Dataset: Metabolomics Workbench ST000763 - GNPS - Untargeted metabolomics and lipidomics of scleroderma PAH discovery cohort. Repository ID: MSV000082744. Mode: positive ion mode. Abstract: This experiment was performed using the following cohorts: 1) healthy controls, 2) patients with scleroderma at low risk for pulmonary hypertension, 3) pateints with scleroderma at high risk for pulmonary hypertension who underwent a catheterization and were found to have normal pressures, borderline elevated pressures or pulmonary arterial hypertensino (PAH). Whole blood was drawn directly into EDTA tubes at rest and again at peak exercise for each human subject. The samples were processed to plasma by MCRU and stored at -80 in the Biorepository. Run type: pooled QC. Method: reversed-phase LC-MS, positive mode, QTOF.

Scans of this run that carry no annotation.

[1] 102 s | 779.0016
|| M/Z || INTENSITY ||
|| 104.106 || 9.6 ||
|| 339.285 || 8.0 ||
|| 459.236 || 21.0 ||
|| 459.267 || 7.0 ||
|| 485.257 || 16.8 ||
|| 518.291 || 9.9 ||
|| 518.324 || 100.0 ||
|| 522.366 || 7.5 ||
|| 544.342 || 77.9 ||
|| 778.994 || 20.3 ||
|| 779.008 || 5.1 ||

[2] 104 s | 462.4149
|| M/Z || INTENSITY ||
|| 73.050 || 4.9 ||
|| 83.085 || 6.2 ||
|| 100.115 || 38.7 ||
|| 223.058 || 7.2 ||
|| 224.058 || 5.8 ||
|| 243.170 || 4.5 ||
|| 271.211 || 7.1 ||
|| 281.178 || 4.9 ||
|| 282.185 || 21.1 ||
|| 322.033 || 8.7 ||
|| 341.027 || 19.6 ||
|| 342.121 || 3.6 ||
|| 343.195 || 25.9 ||
|| 378.110 || 9.4 ||
|| 389.124 || 27.9 ||
|| 429.093 || 6.0 ||
|| 434.158 || 6.0 ||
|| 445.120 || 8.1 ||
|| 445.140 || 6.1 ||
|| 445.197 || 58.2 ||
|| 462.418 || 100.0 ||

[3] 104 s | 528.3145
|| M/Z || INTENSITY ||
|| 104.108 || 26.7 ||
|| 161.021 || 11.1 ||
|| 184.077 || 4.0 ||
|| 339.279 || 10.7 ||
|| 425.264 || 39.0 ||
|| 445.281 || 12.3 ||
|| 469.295 || 100.0 ||
|| 498.793 || 19.5 ||
|| 504.346 || 52.3 ||
|| 528.315 || 73.6 ||

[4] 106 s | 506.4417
|| M/Z || INTENSITY ||
|| 100.114 || 25.7 ||
|| 184.060 || 2.5 ||
|| 506.436 || 100.0 ||

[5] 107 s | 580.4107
|| M/Z || INTENSITY ||
|| 184.074 || 12.1 ||
|| 504.346 || 4.9 ||
|| 522.356 || 100.0 ||
|| 580.409 || 11.3 ||

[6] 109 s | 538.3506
|| M/Z || INTENSITY ||
|| 74.099 || 4.0 ||
|| 100.112 || 24.2 ||
|| 104.112 || 3.8 ||
|| 117.014 || 3.9 ||
|| 147.021 || 9.3 ||
|| 213.048 || 6.4 ||
|| 229.001 || 6.4 ||
|| 259.013 || 42.7 ||
|| 305.173 || 8.9 ||
|| 409.122 || 6.3 ||
|| 437.173 || 7.0 ||
|| 439.247 || 28.0 ||
|| 465.180 || 38.4 ||
|| 478.189 || 38.3 ||
|| 480.348 || 100.0 ||
|| 485.397 || 6.8 ||
|| 493.246 || 6.9 ||
|| 503.406 || 11.7 ||
|| 521.185 || 19.3 ||
|| 521.235 || 15.0 ||
|| 521.419 || 22.7 ||
|| 538.349 || 64.3 ||

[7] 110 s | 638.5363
|| M/Z || INTENSITY ||
|| 100.111 || 4.3 ||
|| 184.074 || 46.8 ||
|| 185.074 || 3.0 ||
|| 279.240 || 2.4 ||
|| 358.171 || 5.7 ||
|| 389.339 || 6.7 ||
|| 523.365 || 7.6 ||
|| 539.434 || 5.4 ||
|| 539.477 || 2.7 ||
|| 557.446 || 4.6 ||
|| 575.467 || 9.6 ||
|| 575.481 || 3.5 ||
|| 578.278 || 2.1 ||
|| 578.302 || 4.2 ||
|| 578.326 || 9.6 ||
|| 580.365 || 2.8 ||
|| 593.469 || 9.2 ||
|| 638.536 || 100.0 ||

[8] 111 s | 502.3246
|| M/Z || INTENSITY ||
|| 86.100 || 1.9 ||
|| 104.107 || 1.9 ||
|| 119.090 || 2.2 ||
|| 339.285 || 2.0 ||
|| 379.297 || 2.6 ||
|| 441.237 || 10.7 ||
|| 443.252 || 45.7 ||
|| 459.242 || 10.2 ||
|| 459.264 || 3.8 ||
|| 461.233 || 2.3 ||
|| 502.323 || 100.0 ||

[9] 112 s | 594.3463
|| M/Z || INTENSITY ||
|| 104.106 || 7.1 ||
|| 184.076 || 20.7 ||
|| 294.242 || 3.9 ||
|| 497.088 || 100.0 ||
|| 534.311 || 3.9 ||
|| 535.279 || 11.2 ||
|| 553.162 || 27.5 ||

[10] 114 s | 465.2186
|| M/Z || INTENSITY ||
|| 112.994 || 7.6 ||
|| 117.010 || 5.1 ||
|| 119.083 || 23.4 ||
|| 147.022 || 11.5 ||
|| 195.039 || 33.2 ||
|| 197.077 || 3.3 ||
|| 213.056 || 17.3 ||
|| 220.125 || 40.8 ||
|| 223.144 || 14.2 ||
|| 235.147 || 100.0 ||
|| 259.017 || 45.9 ||
|| 281.108 || 23.9 ||
|| 299.120 || 28.8 ||
|| 313.135 || 16.8 ||
|| 331.148 || 70.2 ||

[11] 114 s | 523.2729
|| M/Z || INTENSITY ||
|| 86.098 || 4.1 ||
|| 104.107 || 22.2 ||
|| 184.074 || 100.0 ||
|| 185.077 || 15.2 ||
|| 339.285 || 5.4 ||
|| 504.337 || 12.0 ||
|| 505.347 || 68.3 ||
|| 523.273 || 16.2 ||

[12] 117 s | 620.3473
|| M/Z || INTENSITY ||
|| 100.113 || 4.5 ||
|| 147.019 || 4.6 ||
|| 184.075 || 5.6 ||
|| 195.046 || 3.9 ||
|| 213.055 || 10.9 ||
|| 259.012 || 19.9 ||
|| 409.124 || 3.1 ||
|| 465.182 || 100.0 ||
|| 521.253 || 7.9 ||
|| 620.343 || 90.4 ||

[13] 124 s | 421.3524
|| M/Z || INTENSITY ||
|| 89.063 || 40.4 ||
|| 169.024 || 13.1 ||
|| 239.145 || 100.0 ||
|| 240.990 || 7.8 ||
|| 256.995 || 64.5 ||
|| 300.991 || 43.6 ||
|| 326.051 || 36.3 ||
|| 338.959 || 18.5 ||

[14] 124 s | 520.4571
|| M/Z || INTENSITY ||
|| 100.113 || 16.2 ||
|| 124.999 || 2.7 ||
|| 171.116 || 3.3 ||
|| 184.075 || 8.8 ||
|| 227.045 || 2.7 ||
|| 239.150 || 2.5 ||
|| 257.061 || 4.1 ||
|| 313.122 || 15.9 ||
|| 369.184 || 2.9 ||
|| 433.155 || 3.2 ||
|| 447.195 || 28.1 ||
|| 502.339 || 4.5 ||
|| 503.257 || 75.0 ||
|| 520.458 || 100.0 ||

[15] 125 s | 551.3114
|| M/Z || INTENSITY ||
|| 119.087 || 19.1 ||
|| 120.089 || 9.4 ||
|| 133.064 || 4.8 ||
|| 265.130 || 3.5 ||
|| 308.110 || 3.1 ||
|| 378.101 || 4.4 ||
|| 399.208 || 5.7 ||
|| 400.209 || 3.6 ||
|| 417.159 || 3.7 ||
|| 434.156 || 5.2 ||
|| 435.162 || 4.5 ||
|| 491.230 || 17.1 ||
|| 495.083 || 4.8 ||
|| 510.289 || 3.2 ||
|| 533.215 || 9.9 ||
|| 533.294 || 7.7 ||
|| 534.280 || 100.0 ||
|| 551.315 || 40.4 ||

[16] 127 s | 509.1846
|| M/Z || INTENSITY ||
|| 104.108 || 4.3 ||
|| 147.023 || 2.8 ||
|| 147.123 || 6.0 ||
|| 175.015 || 2.1 ||
|| 184.078 || 3.5 ||
|| 223.055 || 5.4 ||
|| 227.052 || 2.4 ||
|| 241.061 || 3.2 ||
|| 279.117 || 3.5 ||
|| 321.027 || 4.2 ||
|| 335.180 || 2.9 ||
|| 380.081 || 4.1 ||
|| 380.103 || 3.0 ||
|| 380.112 || 2.0 ||
|| 397.056 || 2.1 ||
|| 436.167 || 8.2 ||
|| 453.099 || 3.3 ||
|| 453.128 || 12.0 ||
|| 479.167 || 4.6 ||
|| 492.204 || 6.9 ||
|| 492.238 || 14.4 ||
|| 509.188 || 100.0 ||

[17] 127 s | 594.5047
|| M/Z || INTENSITY ||
|| 100.114 || 10.2 ||
|| 184.070 || 25.9 ||
|| 320.205 || 6.6 ||
|| 436.252 || 9.7 ||
|| 449.372 || 5.9 ||
|| 463.377 || 6.0 ||
|| 481.032 || 8.1 ||
|| 481.062 || 6.1 ||
|| 497.068 || 31.0 ||
|| 534.287 || 6.4 ||
|| 535.257 || 6.4 ||
|| 535.280 || 6.4 ||
|| 536.366 || 10.7 ||
|| 541.426 || 13.0 ||
|| 541.453 || 6.5 ||
|| 541.472 || 6.5 ||
|| 558.464 || 19.7 ||
|| 559.477 || 100.0 ||
|| 564.354 || 6.6 ||
|| 576.475 || 33.3 ||
|| 576.500 || 6.7 ||
|| 577.487 || 18.9 ||

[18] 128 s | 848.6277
|| M/Z || INTENSITY ||
|| 133.084 || 1.5 ||
|| 177.114 || 0.9 ||
|| 318.189 || 0.6 ||
|| 360.362 || 5.1 ||
|| 546.359 || 3.1 ||
|| 553.262 || 1.6 ||
|| 570.249 || 1.6 ||
|| 576.371 || 2.4 ||
|| 635.366 || 3.4 ||
|| 635.403 || 6.8 ||
|| 848.632 || 100.0 ||

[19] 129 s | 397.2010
|| M/Z || INTENSITY ||
|| 119.085 || 62.4 ||
|| 133.063 || 12.5 ||
|| 135.080 || 16.8 ||
|| 171.120 || 4.7 ||
|| 197.125 || 5.1 ||
|| 263.127 || 23.5 ||
|| 296.199 || 65.4 ||
|| 315.158 || 32.1 ||
|| 397.199 || 100.0 ||

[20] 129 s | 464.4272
|| M/Z || INTENSITY ||
|| 88.114 || 5.2 ||
|| 171.137 || 58.8 ||
|| 292.299 || 100.0 ||
|| 310.307 || 57.1 ||
|| 310.328 || 5.6 ||
|| 345.202 || 4.4 ||
|| 363.242 || 4.5 ||
|| 383.320 || 3.1 ||
|| 383.354 || 6.2 ||
|| 390.279 || 12.5 ||
|| 429.318 || 4.9 ||
|| 429.347 || 6.6 ||
|| 446.312 || 43.6 ||
|| 447.333 || 6.7 ||

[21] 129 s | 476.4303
|| M/Z || INTENSITY ||
|| 83.087 || 4.3 ||
|| 100.112 || 23.8 ||
|| 295.198 || 31.4 ||
|| 296.199 || 94.9 ||
|| 355.219 || 4.3 ||
|| 356.159 || 3.8 ||
|| 356.220 || 32.4 ||
|| 356.250 || 9.2 ||
|| 377.329 || 3.5 ||
|| 416.246 || 4.6 ||
|| 459.295 || 3.9 ||
|| 476.435 || 100.0 ||

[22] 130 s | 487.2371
|| M/Z || INTENSITY ||
|| 135.116 || 1.1 ||
|| 151.054 || 3.7 ||
|| 217.097 || 17.5 ||
|| 235.110 || 19.5 ||
|| 281.075 || 18.1 ||
|| 487.237 || 100.0 ||

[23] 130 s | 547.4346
|| M/Z || INTENSITY ||
|| 59.063 || 17.2 ||
|| 146.982 || 26.2 ||
|| 341.308 || 9.2 ||
|| 342.308 || 35.0 ||
|| 487.282 || 13.4 ||
|| 488.284 || 100.0 ||
|| 529.430 || 3.1 ||
|| 531.271 || 3.1 ||
|| 547.427 || 4.2 ||

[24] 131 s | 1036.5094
|| M/Z || INTENSITY ||
|| 119.088 || 4.8 ||
|| 307.115 || 10.8 ||
|| 506.374 || 5.9 ||
|| 531.274 || 100.0 ||
|| 546.358 || 22.5 ||
|| 548.291 || 46.6 ||
|| 548.328 || 3.1 ||

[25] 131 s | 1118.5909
|| M/Z || INTENSITY ||
|| 546.358 || 19.0 ||
|| 630.337 || 4.1 ||
|| 630.385 || 100.0 ||

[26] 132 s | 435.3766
|| M/Z || INTENSITY ||
|| 57.077 || 23.8 ||
|| 59.063 || 41.1 ||
|| 67.056 || 13.8 ||
|| 147.019 || 7.7 ||
|| 159.025 || 5.3 ||
|| 165.028 || 10.8 ||
|| 183.042 || 11.4 ||
|| 184.069 || 5.7 ||
|| 229.004 || 100.0 ||
|| 352.186 || 7.9 ||
|| 399.332 || 16.8 ||
|| 435.378 || 48.3 ||

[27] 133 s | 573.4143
|| M/Z || INTENSITY ||
|| 256.965 || 10.4 ||
|| 317.192 || 7.4 ||
|| 317.244 || 4.2 ||
|| 453.184 || 100.0 ||
|| 513.254 || 7.4 ||
|| 513.323 || 19.9 ||
|| 513.341 || 4.0 ||
|| 532.172 || 5.5 ||
|| 537.313 || 4.1 ||
|| 541.375 || 9.6 ||
|| 543.325 || 5.5 ||
|| 555.435 || 26.6 ||

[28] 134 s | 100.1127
|| M/Z || INTENSITY ||
|| 55.058 || 100.0 ||
|| 83.088 || 71.9 ||
|| 100.115 || 74.5 ||

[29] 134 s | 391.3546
|| M/Z || INTENSITY ||
|| 59.062 || 15.3 ||
|| 59.070 || 3.9 ||
|| 149.023 || 100.0 ||
|| 167.033 || 10.8 ||
|| 295.192 || 11.5 ||
|| 391.352 || 57.5 ||

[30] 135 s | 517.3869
|| M/Z || INTENSITY ||
|| 100.111 || 3.1 ||
|| 133.065 || 8.5 ||
|| 134.066 || 3.6 ||
|| 223.056 || 11.6 ||
|| 237.150 || 12.0 ||
|| 297.135 || 12.1 ||
|| 349.069 || 2.9 ||
|| 349.166 || 4.4 ||
|| 349.181 || 4.4 ||
|| 350.180 || 16.8 ||
|| 405.125 || 27.8 ||
|| 457.184 || 6.7 ||
|| 461.183 || 60.3 ||
|| 517.387 || 100.0 ||
